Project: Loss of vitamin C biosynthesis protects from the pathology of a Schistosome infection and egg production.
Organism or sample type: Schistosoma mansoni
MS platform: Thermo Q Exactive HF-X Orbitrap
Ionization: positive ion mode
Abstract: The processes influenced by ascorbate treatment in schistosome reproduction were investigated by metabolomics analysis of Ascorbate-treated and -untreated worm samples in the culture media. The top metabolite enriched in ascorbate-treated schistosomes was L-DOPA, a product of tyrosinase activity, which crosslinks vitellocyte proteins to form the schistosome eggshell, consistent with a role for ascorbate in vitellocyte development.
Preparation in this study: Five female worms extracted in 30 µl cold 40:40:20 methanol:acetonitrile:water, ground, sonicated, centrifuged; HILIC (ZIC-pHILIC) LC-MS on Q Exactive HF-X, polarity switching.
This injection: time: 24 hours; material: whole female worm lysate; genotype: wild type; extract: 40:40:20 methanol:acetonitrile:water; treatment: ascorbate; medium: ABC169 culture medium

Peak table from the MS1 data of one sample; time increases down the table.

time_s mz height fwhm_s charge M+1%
393 126.102 9.8e4 27 - -
393 341.027 7.0e4 5 - -
394 140.068 2.5e5 22 - -
394 115.086 1.6e5 7 - -
394 252.170 1.1e5 9 - -
395 97.076 5.9e5 11 - -
395 199.039 3.6e5 18 - -
395 203.052 1.7e5 10 - -
395 212.118 9.5e4 6 - -
395 142.086 6.4e4 15 - -
395 139.987 4.9e4 9 - -
395 94.929 4.9e4 14 - -
397 204.995 1.1e6 14 - -
397 206.991 6.2e5 14 1 12
397 166.051 5.4e5 18 1 10
397 154.005 3.5e5 15 - -
397 195.031 1.4e5 9 - -
397 263.060 1.3e5 13 - -
397 78.956 1.3e5 23 - -
397 247.004 1.2e5 9 - -
397 279.038 1.2e5 9 - -
397 310.175 1.2e5 11 - -
397 206.027 1.1e5 9 - -
397 241.049 9.0e4 11 - -
397 120.102 8.4e4 14 - -
397 179.131 8.4e4 7 - -
397 155.081 7.8e4 14 - -
397 196.003 6.7e4 6 - -
397 127.123 6.5e4 9 - -
397 164.128 5.9e4 8 - -
397 202.969 5.9e4 11 - -
397 192.113 5.1e4 6 - -
398 176.139 1.3e6 9 - -
398 104.992 1.1e6 13 - -
398 140.002 8.1e5 15 - -
398 206.077 6.1e5 18 1 13
398 183.061 4.7e5 11 - -
398 199.001 3.0e5 13 - -
398 222.004 2.8e5 11 - -
398 124.025 1.3e5 5 - -
398 144.927 1.1e5 17 - -
398 226.179 8.9e4 8 - -
398 158.012 8.3e4 15 - -
398 112.978 8.2e4 14 - -
398 286.053 7.7e4 7 - -
399 305.097 1.4e5 10 - -
399 182.126 1.3e5 9 - -
399 162.076 1.2e5 11 - -
399 128.953 1.1e5 25 - -
399 98.060 1.0e5 19 - -
399 185.059 8.0e4 16 - -
399 302.030 7.7e4 7 - -
399 164.067 6.5e4 7 - -
399 183.078 6.0e4 9 - -
399 419.213 4.7e4 9 - -
400 162.116 2.2e5 11 - -
400 144.102 1.3e5 17 - -
400 176.118 6.5e4 8 - -
400 180.983 6.2e4 9 - -
400 423.082 6.1e4 6 - -
400 163.968 6.0e4 9 - -
400 219.026 5.8e4 13 - -
400 327.080 5.5e4 8 - -
400 105.070 4.8e4 10 - -
401 119.049 1.5e6 8 1 6
401 147.044 8.6e5 8 1 11
401 222.054 7.9e5 16 1 9
401 79.990 5.2e5 37 - -
401 105.042 3.7e5 23 - -
401 226.044 3.2e5 9 - -
401 160.133 2.1e5 9 - -
401 156.042 1.6e5 10 - -
401 124.024 1.6e5 15 - -
401 120.966 1.5e5 13 - -
401 127.086 1.4e5 25 - -
401 200.023 1.1e5 10 - -
401 106.065 1.1e5 6 - -
401 280.049 1.1e5 7 - -
401 223.107 7.6e4 14 - -
401 96.063 6.4e4 16 - -
401 173.092 6.4e4 24 - -
401 180.950 6.3e4 10 - -
401 333.115 5.0e4 14 - -
401 81.988 3.8e4 9 - -
402 95.049 6.7e5 9 - -
402 121.065 1.8e5 16 - -
402 200.996 1.3e5 13 - -
402 224.128 1.1e5 13 - -
402 299.976 1.0e5 7 - -
402 783.569 1.0e5 3 - -
402 264.071 8.8e4 7 - -
402 167.089 7.4e4 14 - -
402 121.039 7.4e4 5 - -
402 284.003 5.6e4 13 - -
402 116.081 5.6e4 13 - -
402 203.015 4.8e4 7 - -
402 370.295 4.5e4 8 - -
403 242.018 1.8e5 11 - -
403 103.054 1.5e5 15 - -
403 137.059 1.3e5 3 - -
403 663.256 8.7e4 8 - -
405 227.113 3.6e5 8 - -
405 182.085 3.2e5 13 - -
405 244.094 1.3e5 7 - -
405 195.123 8.7e4 16 - -
406 244.128 7.2e5 9 1 12
406 118.065 2.3e5 6 - -
406 182.087 2.1e5 6 - -
406 104.125 2.1e5 8 - -
406 169.133 1.1e5 21 - -
406 193.082 6.2e4 9 - -
406 310.200 5.2e4 9 - -
407 118.090 1.8e5 15 - -
407 101.071 1.4e5 21 - -
407 89.071 1.0e5 22 - -
407 94.065 6.7e4 10 - -
408 116.048 2.4e5 23 - -
408 203.102 1.9e5 6 - -
408 102.034 1.0e5 16 - -
408 72.044 7.4e4 13 - -
408 184.062 7.1e4 14 - -
409 124.087 3.6e5 21 - -
409 118.110 3.0e5 21 - -
409 170.094 2.8e5 5 - -
409 147.076 2.4e5 10 - -
409 140.003 1.5e5 9 - -
409 270.147 1.2e5 14 - -
409 346.330 1.0e5 21 - -
410 170.092 8.2e5 7 1 8
410 208.169 1.2e5 22 - -
410 71.069 9.1e4 21 - -
410 808.581 6.6e4 13 - -
411 218.113 3.2e5 8 - -
411 112.895 2.7e5 19 - -
411 248.123 2.5e5 9 - -
411 144.982 1.9e5 32 - -
411 300.202 1.3e5 16 - -
411 185.092 1.0e5 8 - -
411 422.104 8.9e4 8 - -
411 234.107 8.7e4 13 - -
411 211.107 6.2e4 9 - -
413 96.922 3.6e5 37 - -
413 378.131 2.1e5 7 - -
413 130.086 1.3e5 29 - -
413 145.133 9.2e4 26 - -
413 391.283 6.9e4 17 - -
414 98.919 1.2e5 11 - -
414 955.448 1.1e5 9 - -
414 186.034 8.0e4 8 - -
415 127.050 1.6e6 7 - -
415 80.948 3.9e5 39 - -
415 81.045 3.6e5 10 - -
415 343.159 9.8e4 10 - -
416 205.068 5.7e5 10 - -
416 207.097 4.1e5 8 - -
416 175.107 3.6e5 11 - -
417 230.113 8.8e5 8 - -
417 82.945 1.8e5 30 - -
417 221.084 1.6e5 13 - -
417 369.121 1.0e5 13 - -
418 177.086 3.9e5 7 - -
418 159.076 2.4e5 6 - -
418 257.124 1.8e5 29 - -
419 103.828 3.4e5 22 - -
419 104.387 3.3e5 16 - -
419 281.112 1.3e5 9 - -
419 147.117 1.3e5 17 - -
419 103.815 1.3e5 17 - -
421 104.387 3.0e5 16 - -
421 243.108 2.9e5 11 - -
421 406.131 2.0e5 9 - -
421 94.045 1.7e5 14 - -
421 176.091 1.1e5 18 - -
422 105.104 7.2e5 14 - -
422 194.102 5.3e5 14 - -
422 344.090 3.2e5 9 - -
422 234.108 2.6e5 6 - -
422 74.097 1.6e5 9 - -
422 546.398 1.4e5 22 - -
423 338.181 1.4e6 10 1 18
423 188.035 7.0e5 7 - -
423 204.009 5.3e5 8 - -
423 149.026 2.7e5 5 - -
423 82.052 1.3e5 15 - -
423 372.101 1.2e5 25 - -
423 307.025 1.2e5 10 - -
423 88.021 9.6e4 9 - -
424 148.113 4.1e5 29 - -
424 385.127 2.8e5 10 - -
424 103.054 1.1e5 9 - -
424 233.062 1.1e5 8 - -
425 274.186 5.0e5 15 - -
425 148.114 2.8e5 6 - -
425 277.061 2.2e5 18 - -
425 247.140 2.1e5 13 - -
425 383.115 2.1e5 10 - -
425 575.127 2.0e5 15 - -
425 419.314 1.6e5 17 - -
425 104.400 1.3e5 19 - -
425 300.472 1.3e5 10 - -
425 405.198 1.3e5 23 - -
425 422.105 1.1e5 8 - -
426 203.052 1.5e6 10 - -
426 407.074 6.2e5 9 - -
426 270.119 3.1e5 14 - -
426 244.078 2.3e5 8 - -
426 406.078 2.1e5 7 - -
426 464.142 1.4e5 31 - -
427 219.026 3.2e5 11 - -
427 84.081 2.3e5 18 - -
427 235.080 2.0e5 15 - -
427 204.098 1.9e5 7 - -
427 782.567 1.7e5 21 - -
429 786.163 3.8e5 11 - -
429 490.121 1.7e5 11 - -
429 284.135 1.6e5 15 - -
429 136.021 1.6e5 9 - -
429 538.172 1.5e5 10 - -
429 279.038 1.2e5 13 - -
430 246.180 6.6e5 24 - -
430 252.143 6.1e5 7 - -
430 146.081 2.1e5 19 - -
430 665.118 1.5e5 9 - -
430 292.155 1.4e5 13 - -
431 261.144 7.1e5 15 - -
431 286.139 2.8e5 13 - -
432 104.111 6.9e5 8 - -
432 105.042 2.4e5 7 - -
432 213.159 1.4e5 11 - -
433 103.236 2.0e5 21 - -
433 163.071 1.8e5 7 - -
433 77.844 1.2e5 9 - -
434 86.060 9.4e5 19 - -
434 385.152 2.0e5 8 - -
434 781.855 1.3e5 9 - -
434 105.090 1.2e5 15 - -
434 373.098 1.2e5 7 - -
435 91.054 3.8e5 15 - -
435 144.065 1.4e5 17 - -
436 384.065 3.1e5 20 - -
436 221.084 1.4e5 8 - -
438 225.415 7.1e5 9 - -
438 76.039 2.2e5 16 - -
439 258.032 1.6e6 9 - -
439 104.114 9.0e5 14 - -
439 90.039 8.5e5 8 - -
439 258.131 7.1e5 12 - -
439 361.086 4.6e5 12 - -
439 258.078 4.0e5 14 - -
439 90.049 3.8e5 11 - -
439 258.092 3.7e5 8 - -
439 80.332 1.6e5 8 - -
440 491.178 1.3e6 12 - -
440 258.086 1.2e6 8 - -
440 86.096 1.1e6 12 - -
440 260.171 9.6e5 12 - -
440 247.128 9.6e5 18 - -
440 258.135 8.9e5 9 - -
440 445.161 5.2e5 12 - -
440 338.050 4.8e5 23 - -
440 545.179 4.8e5 9 - -
440 389.179 4.7e5 12 - -
440 595.152 4.5e5 10 - -
440 469.143 4.1e5 9 - -
440 280.178 4.0e5 12 - -
440 446.119 2.6e5 14 - -
440 77.878 1.7e5 15 - -
440 340.047 1.6e5 12 - -
441 526.195 1.2e6 7 2 44
441 483.118 6.6e5 12 - -
441 467.144 5.2e5 9 - -
441 507.152 3.9e5 10 - -
441 120.090 3.6e5 11 - -
441 469.197 3.0e5 12 - -
441 486.112 2.8e5 11 - -
441 240.099 2.0e5 12 - -
442 98.984 9.4e5 8 - -
442 236.992 5.5e5 11 - -
442 344.090 3.9e5 10 - -
442 725.242 3.1e5 8 - -
442 575.128 2.9e5 10 - -
442 354.024 2.1e5 27 - -
442 77.811 2.0e5 15 - -
442 355.069 1.9e5 12 - -
443 125.000 1.4e6 9 - -
443 259.107 1.2e6 9 - -
443 284.106 6.0e5 7 - -
443 70.022 3.8e5 12 - -
443 138.055 2.5e5 9 - -
443 246.181 2.4e5 12 - -
443 140.010 2.1e5 14 - -
444 362.083 1.6e6 11 1 14
444 446.157 1.3e6 10 - -
444 131.081 8.6e5 17 - -
444 225.416 6.1e5 15 - -
444 91.052 3.9e5 16 - -
444 257.022 3.1e5 10 - -
444 810.600 1.9e5 14 - -
446 203.052 1.0e6 6 - -
446 391.101 8.2e5 5 - -
446 463.147 3.6e5 7 - -
446 259.205 3.1e5 10 - -
446 760.582 2.0e5 9 - -
446 252.048 1.7e5 12 - -
446 199.180 1.6e5 6 - -
447 407.074 7.1e5 7 - -
447 258.035 6.6e5 7 - -
447 219.026 5.1e5 10 - -
447 741.252 3.4e5 11 - -
447 475.279 3.4e5 8 - -
447 782.567 2.9e5 10 - -
448 90.039 1.4e6 6 - -
448 90.061 5.1e5 14 - -
448 251.054 2.8e5 26 - -
448 118.110 1.8e5 8 - -
449 132.104 6.6e5 10 - -
449 295.102 1.9e5 8 - -
449 96.922 1.5e5 7 - -
450 147.072 9.2e5 10 - -
450 104.088 7.6e5 8 - -
450 126.022 5.2e5 9 - -
450 126.055 3.1e5 25 - -
450 116.107 2.7e5 14 - -
450 105.042 2.2e5 8 - -
450 217.129 2.0e5 7 - -
450 502.372 1.7e5 5 - -
450 286.150 1.4e5 7 - -
451 719.270 4.6e5 15 - -
451 401.157 3.6e5 9 - -
451 410.166 1.9e5 7 - -
451 262.200 1.8e5 9 - -
451 124.058 1.2e5 5 - -
451 213.159 1.1e5 6 - -
452 117.074 4.2e5 22 - -
452 375.064 2.6e5 8 - -
454 359.090 2.4e5 8 - -
454 87.044 2.2e5 10 - -
454 344.167 2.2e5 15 - -
454 120.080 1.6e5 9 - -
455 132.072 1.5e6 7 - -
455 191.040 9.7e5 10 - -
455 132.085 9.4e5 5 - -
455 132.067 8.5e5 16 - -
455 207.014 7.0e5 10 - -
455 130.040 3.4e5 12 - -
455 86.035 3.3e5 14 - -
455 162.076 2.8e5 11 - -
456 332.561 3.8e5 9 - -
456 317.192 3.6e5 8 - -
456 130.042 3.1e5 17 - -
456 564.048 3.1e5 12 - -
456 575.096 3.0e5 8 - -
456 100.075 1.7e5 10 - -
457 133.073 1.7e6 11 - -
457 72.056 4.1e5 12 - -
457 84.046 3.7e5 7 - -
457 84.040 1.7e5 14 - -
457 187.126 1.6e5 46 - -
457 97.076 1.5e5 14 - -
458 148.073 9.7e5 10 - -
458 247.128 7.1e5 10 - -
458 686.095 6.2e5 12 1 36
458 125.071 5.2e5 8 - -
458 131.047 4.1e5 16 - -
458 290.134 4.0e5 9 - -
458 702.071 3.9e5 10 - -
458 151.047 3.8e5 8 - -
458 162.112 3.2e5 32 - -
458 227.981 3.2e5 8 - -
458 115.050 2.8e5 15 - -
458 374.214 2.8e5 12 - -
458 91.054 2.7e5 17 - -
458 210.053 2.3e5 9 - -
458 144.065 2.1e5 16 - -
458 246.206 1.8e5 10 - -
458 358.163 1.6e5 14 - -
458 96.044 1.6e5 12 - -
459 132.087 9.5e5 9 - -
459 132.068 8.7e5 14 - -
459 229.118 6.1e5 24 - -
459 225.416 6.0e5 16 - -
459 80.049 5.9e5 12 - -
459 149.023 4.7e5 14 - -
459 338.181 3.9e5 17 - -
459 212.007 3.3e5 8 - -
459 170.061 3.1e5 10 - -
459 82.065 3.0e5 15 - -
459 77.866 2.2e5 15 - -
459 77.821 2.1e5 43 - -
459 77.878 1.6e5 26 - -
459 293.144 1.4e5 9 - -
460 132.106 1.9e6 10 - -
460 147.044 1.7e6 11 - -
460 147.110 1.4e6 14 - -
460 130.023 8.5e5 20 - -
460 130.078 8.4e5 10 - -
460 130.054 6.7e5 8 - -
460 132.065 6.0e5 15 - -
460 124.087 4.6e5 23 - -
460 147.067 4.5e5 8 - -
